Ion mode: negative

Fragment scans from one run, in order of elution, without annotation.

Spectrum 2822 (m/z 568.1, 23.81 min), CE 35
**large (over 20%)** 207.1, 347.9
**small (up to 20%)** 219.0, 304.1, 500.4, 509.0, 510.9, 520.8, 522.0, 523.0, 549.1

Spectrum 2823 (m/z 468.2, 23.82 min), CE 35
**large (over 20%)** 163.0, 325.1, 326.0, 408.9, 438.0, 439.0
**small (up to 20%)** 164.1, 221.1, 277.9, 289.0, 304.5, 320.7, 330.9, 362.0, 378.1, 384.9, 398.9, 400.8, 407.1, 409.8, 410.8, 420.7, 422.0, 422.9, 425.0, 449.0, 450.4, 451.4

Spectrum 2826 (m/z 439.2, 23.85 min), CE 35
**large (over 20%)** 393.0
**small (up to 20%)** 218.8, 286.9, 394.1

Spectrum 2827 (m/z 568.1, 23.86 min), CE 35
**large (over 20%)** 348.0
**small (up to 20%)** 207.0, 219.0, 304.0, 347.3, 348.9, 482.6, 498.5, 499.4, 500.9, 521.0, 521.9, 522.7

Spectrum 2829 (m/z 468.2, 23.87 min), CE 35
**large (over 20%)** 163.0, 325.0, 330.8, 399.0, 400.0, 408.9, 438.0
**small (up to 20%)** 222.3, 288.9, 306.7, 326.0, 332.9, 338.9, 365.2, 378.1, 382.8, 387.4, 396.9, 400.9, 409.6, 410.9, 420.0, 420.7, 421.7, 423.0, 424.0, 424.9, 438.9

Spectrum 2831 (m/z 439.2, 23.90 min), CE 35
**large (over 20%)** 393.0
**small (up to 20%)** 218.9, 394.0

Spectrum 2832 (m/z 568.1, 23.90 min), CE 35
**large (over 20%)** 207.1, 304.0, 347.9, 520.8
**small (up to 20%)** 219.0, 347.2, 348.8, 432.9, 482.6, 494.4, 498.8, 500.8, 509.0, 521.9, 523.1

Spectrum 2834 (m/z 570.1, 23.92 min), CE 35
**large (over 20%)** 347.8, 348.9, 523.8
**small (up to 20%)** 207.0, 220.8, 304.1, 305.2, 317.2, 350.0, 416.5, 418.9, 428.0, 481.1, 484.7, 500.9, 501.9, 502.7, 522.7, 525.0, 525.8

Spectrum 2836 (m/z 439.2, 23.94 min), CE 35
**large (over 20%)** 393.0
**small (up to 20%)** 218.9, 394.0

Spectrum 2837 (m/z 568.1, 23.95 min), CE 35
**large (over 20%)** 207.1, 347.8
**small (up to 20%)** 304.0, 484.9, 500.8, 521.8, 522.9

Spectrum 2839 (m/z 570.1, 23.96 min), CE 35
**large (over 20%)** 207.0, 304.2, 347.8, 348.8, 522.9, 523.8
**small (up to 20%)** 208.2, 220.7, 349.9, 432.6, 433.6, 434.9, 484.9, 499.6, 500.7, 501.9, 502.8, 510.7, 524.8

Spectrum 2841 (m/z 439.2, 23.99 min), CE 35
**large (over 20%)** 393.0
**small (up to 20%)** 218.8, 394.0

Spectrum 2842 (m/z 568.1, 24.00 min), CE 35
**large (over 20%)** 347.9
**small (up to 20%)** 207.0, 218.9, 304.0, 484.8, 498.8, 500.8, 520.8, 521.8, 548.4

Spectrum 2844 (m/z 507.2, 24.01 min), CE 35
**large (over 20%)** 352.9, 370.3, 415.7, 422.9, 447.9, 448.8, 450.7, 460.0, 461.0, 461.9, 463.2
**small (up to 20%)** 238.9, 283.1, 287.0, 296.9, 349.0, 351.0, 354.6, 371.5, 380.9, 436.9, 438.9, 440.6, 447.0, 464.3, 474.6, 487.6, 488.8

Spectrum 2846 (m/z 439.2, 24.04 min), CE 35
**large (over 20%)** 218.8, 393.0
**small (up to 20%)** 286.9, 394.1

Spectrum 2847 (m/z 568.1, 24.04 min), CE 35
**large (over 20%)** 347.8
**small (up to 20%)** 207.1, 218.9, 304.1, 348.8, 484.2, 499.6, 500.8, 510.6, 520.9, 521.8, 522.9

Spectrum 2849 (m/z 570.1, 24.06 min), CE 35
**large (over 20%)** 347.8, 348.9
**small (up to 20%)** 207.0, 304.2, 305.1, 349.7, 417.2, 479.9, 486.6, 500.7, 502.1, 502.8, 507.9, 522.1, 522.9, 523.9, 524.8, 526.1, 541.0

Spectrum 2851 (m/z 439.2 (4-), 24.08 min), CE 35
**large (over 20%)** 218.9, 393.1, 394.1
**small (up to 20%)** 161.0, 220.0, 286.8, 347.9, 370.1, 392.5, 419.2

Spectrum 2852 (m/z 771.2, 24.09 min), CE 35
**large (over 20%)** 609.1, 610.1
**small (up to 20%)** 301.0, 462.9

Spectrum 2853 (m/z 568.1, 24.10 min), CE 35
**large (over 20%)** 206.9, 347.8
**small (up to 20%)** 219.0, 304.0, 405.0, 483.8, 500.5, 510.8, 521.2, 521.8, 523.0, 524.8

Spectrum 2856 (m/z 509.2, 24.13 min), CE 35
**large (over 20%)** 463.1, 464.1
**small (up to 20%)** 440.6

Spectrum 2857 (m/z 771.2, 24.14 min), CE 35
**large (over 20%)** 609.1, 610.2
**small (up to 20%)** 463.0, 724.3

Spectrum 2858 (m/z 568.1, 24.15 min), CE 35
**large (over 20%)** 206.9, 347.9
**small (up to 20%)** 219.0, 304.1, 348.9, 406.9, 432.4, 499.5, 500.8, 511.0, 520.8, 521.8, 523.0, 524.3

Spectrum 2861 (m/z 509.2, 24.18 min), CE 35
**large (over 20%)** 463.1, 464.1
**small (up to 20%)** 462.5

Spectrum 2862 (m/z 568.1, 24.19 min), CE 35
**large (over 20%)** 304.1, 347.9
**small (up to 20%)** 207.0, 324.8, 433.0, 483.3, 484.0, 484.9, 498.9, 500.8, 520.8, 521.8, 522.8, 549.8

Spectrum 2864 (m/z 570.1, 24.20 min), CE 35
**large (over 20%)** 304.0, 347.8, 348.8, 502.7, 523.7
**small (up to 20%)** 207.0, 208.1, 220.8, 349.9, 416.8, 419.1, 434.7, 452.9, 499.2, 500.6, 501.7, 522.9, 524.7, 525.6, 526.7, 551.1

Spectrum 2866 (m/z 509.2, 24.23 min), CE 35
**large (over 20%)** 463.1, 464.1

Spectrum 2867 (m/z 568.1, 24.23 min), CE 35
**large (over 20%)** 347.8
**small (up to 20%)** 207.0, 304.1, 348.7, 500.3, 501.0, 520.8, 521.8, 523.4, 524.8, 536.4, 548.7, 550.9

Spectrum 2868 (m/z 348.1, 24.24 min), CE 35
**large (over 20%)** 207.0, 290.9, 304.0, 305.0
**small (up to 20%)** 208.1

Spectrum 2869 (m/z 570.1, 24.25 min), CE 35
**large (over 20%)** 347.8, 348.9, 523.8
**small (up to 20%)** 207.0, 208.2, 209.1, 221.0, 304.1, 305.2, 350.0, 417.0, 432.8, 500.6, 501.7, 502.8, 522.7, 524.8, 526.6

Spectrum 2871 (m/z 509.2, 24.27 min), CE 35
**large (over 20%)** 463.1, 464.2

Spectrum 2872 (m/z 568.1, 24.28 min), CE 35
**large (over 20%)** 347.9
**small (up to 20%)** 206.9, 218.9, 303.9, 349.0, 404.8, 430.3, 498.8, 500.7, 520.8, 521.8, 522.9, 524.9, 543.1

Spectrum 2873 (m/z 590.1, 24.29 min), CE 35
**large (over 20%)** 207.1, 304.2, 448.8, 522.7, 532.0, 533.1, 542.4, 543.3, 545.0
**small (up to 20%)** 208.1, 296.0, 368.0, 368.9, 449.7, 452.5, 462.9, 474.4, 481.5, 484.4, 497.1, 502.9, 521.0, 541.6, 544.1, 545.8, 546.8, 551.2, 572.1

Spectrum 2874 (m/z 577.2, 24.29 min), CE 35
**large (over 20%)** 355.1, 440.6, 508.0, 508.7, 530.2, 530.9, 531.8, 533.1, 558.8
**small (up to 20%)** 265.1, 348.0, 356.2, 373.7, 403.1, 417.8, 441.8, 464.9, 487.5, 493.1, 506.9, 509.6, 510.7, 519.0, 521.1, 528.4, 534.4, 548.1, 558.0

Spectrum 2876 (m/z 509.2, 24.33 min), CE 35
**large (over 20%)** 463.1, 464.0

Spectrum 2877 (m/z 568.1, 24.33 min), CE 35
**large (over 20%)** 347.9
**small (up to 20%)** 207.0, 218.6, 299.0, 304.1, 430.7, 476.4, 500.8, 508.9, 511.0, 520.8, 521.6, 523.0, 524.6, 548.8

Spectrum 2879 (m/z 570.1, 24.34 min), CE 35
**large (over 20%)** 347.9, 348.8, 523.8
**small (up to 20%)** 207.1, 220.8, 304.1, 306.1, 349.8, 416.9, 432.5, 434.1, 484.5, 500.7, 501.9, 502.9, 512.6, 521.9, 523.0, 525.0, 525.7, 551.9

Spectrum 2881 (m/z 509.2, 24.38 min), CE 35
**large (over 20%)** 463.1, 464.1

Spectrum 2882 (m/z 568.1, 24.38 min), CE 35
**large (over 20%)** 347.8
**small (up to 20%)** 207.0, 219.1, 304.0, 348.9, 477.1, 498.9, 499.9, 500.8, 520.1, 521.2, 522.0, 523.1, 524.1, 548.9

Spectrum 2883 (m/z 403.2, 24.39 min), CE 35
**large (over 20%)** 241.1
**small (up to 20%)** 197.0, 242.2, 342.8

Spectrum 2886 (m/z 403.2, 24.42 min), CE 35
**large (over 20%)** 241.0
**small (up to 20%)** 197.1, 242.1

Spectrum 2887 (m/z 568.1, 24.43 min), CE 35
**large (over 20%)** 347.8
**small (up to 20%)** 207.0, 219.0, 304.1, 498.9, 500.7, 520.6, 521.7, 523.1, 524.1, 549.0

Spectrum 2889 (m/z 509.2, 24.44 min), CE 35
**large (over 20%)** 463.1, 464.1
**small (up to 20%)** 372.5, 424.8, 440.2, 461.1, 462.0

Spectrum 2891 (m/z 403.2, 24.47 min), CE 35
**large (over 20%)** 241.1
**small (up to 20%)** 197.0, 242.2

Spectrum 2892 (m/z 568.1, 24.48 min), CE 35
**large (over 20%)** 207.0, 304.2, 347.8
**small (up to 20%)** 348.9, 498.6, 500.6, 520.8, 521.8, 522.7, 524.5, 525.2, 549.4

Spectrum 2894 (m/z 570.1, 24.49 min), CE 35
**large (over 20%)** 207.0, 347.8, 348.9
**small (up to 20%)** 208.2, 221.0, 304.1, 305.1, 306.1, 350.0, 416.6, 432.8, 455.9, 480.9, 484.6, 500.8, 502.7, 510.9, 523.0, 523.8, 524.6, 526.3, 540.8, 552.2

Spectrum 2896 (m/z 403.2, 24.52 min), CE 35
**large (over 20%)** 241.1
**small (up to 20%)** 197.2, 242.0

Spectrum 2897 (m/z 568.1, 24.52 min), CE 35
**large (over 20%)** 304.0, 347.9
**small (up to 20%)** 207.0, 219.0, 498.8, 500.9, 509.0, 521.3, 522.9

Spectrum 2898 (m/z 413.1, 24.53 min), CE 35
**large (over 20%)** 333.1
**small (up to 20%)** 315.9, 334.2, 353.0, 366.0, 367.9

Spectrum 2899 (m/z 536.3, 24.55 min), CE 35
**large (over 20%)** 449.1, 450.1
**small (up to 20%)** 468.1, 518.8

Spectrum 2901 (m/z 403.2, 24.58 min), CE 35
**large (over 20%)** 241.0
**small (up to 20%)** 197.0, 242.0
